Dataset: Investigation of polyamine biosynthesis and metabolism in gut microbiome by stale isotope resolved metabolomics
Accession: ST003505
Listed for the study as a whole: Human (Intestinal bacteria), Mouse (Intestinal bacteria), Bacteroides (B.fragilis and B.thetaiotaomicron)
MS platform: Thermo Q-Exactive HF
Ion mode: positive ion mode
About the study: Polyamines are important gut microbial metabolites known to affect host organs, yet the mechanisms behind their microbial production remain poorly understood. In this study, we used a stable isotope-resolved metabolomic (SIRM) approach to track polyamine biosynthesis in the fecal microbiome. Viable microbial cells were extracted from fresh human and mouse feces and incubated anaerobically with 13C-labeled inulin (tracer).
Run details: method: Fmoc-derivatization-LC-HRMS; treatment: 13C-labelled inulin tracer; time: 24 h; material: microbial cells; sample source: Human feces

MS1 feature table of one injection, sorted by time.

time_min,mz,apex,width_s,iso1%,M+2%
4.63,109.101,6.1e5,43,-,-
4.64,136.021,1.8e6,2,-,-
4.64,87.081,8.0e5,17,-,-
4.64,83.086,6.6e5,9,-,-
4.66,139.112,1.5e6,2,-,-
4.66,149.045,6.0e5,2,-,-
4.66,130.154,5.2e5,4,-,-
4.67,307.114,5.3e5,6,19,-
4.67,91.039,1.8e6,3,-,-
4.67,136.021,1.7e6,2,-,-
4.68,195.062,1.4e6,5,16,12
4.68,530.297,1.2e6,5,31,6
4.68,135.117,1.0e6,2,-,-
4.68,197.068,6.4e5,5,20,10
4.68,130.123,4.8e5,4,-,-
4.69,130.154,6.2e5,4,-,-
4.70,179.064,8.7e5,7,13,-
4.70,91.039,1.7e6,3,-,-
4.71,80.050,1.2e6,12,-,-
4.71,120.024,8.9e5,6,-,-
4.71,102.128,1.2e6,12,-,-
4.72,81.070,2.0e6,2,-,-
4.72,130.008,7.2e5,2,-,-
4.73,136.021,1.6e6,2,-,-
4.74,143.143,7.8e5,24,-,-
4.74,83.086,7.0e5,8,9,-
4.74,130.154,5.4e5,5,-,-
4.74,550.792,2.3e6,8,-,-
4.74,101.096,1.6e6,7,-,-
4.74,109.101,7.7e5,33,-,-
4.75,81.070,2.2e6,2,-,-
4.75,91.039,1.7e6,6,-,-
4.76,551.795,5.9e5,7,-,-
4.78,136.021,1.8e6,4,-,-
4.78,551.293,1.6e6,8,12,-
4.78,142.123,5.9e5,6,10,-
4.78,87.081,7.7e5,3,-,-
4.78,149.045,5.9e5,5,-,-
4.79,135.117,1.2e6,13,-,-
4.79,121.101,7.9e5,59,-,-
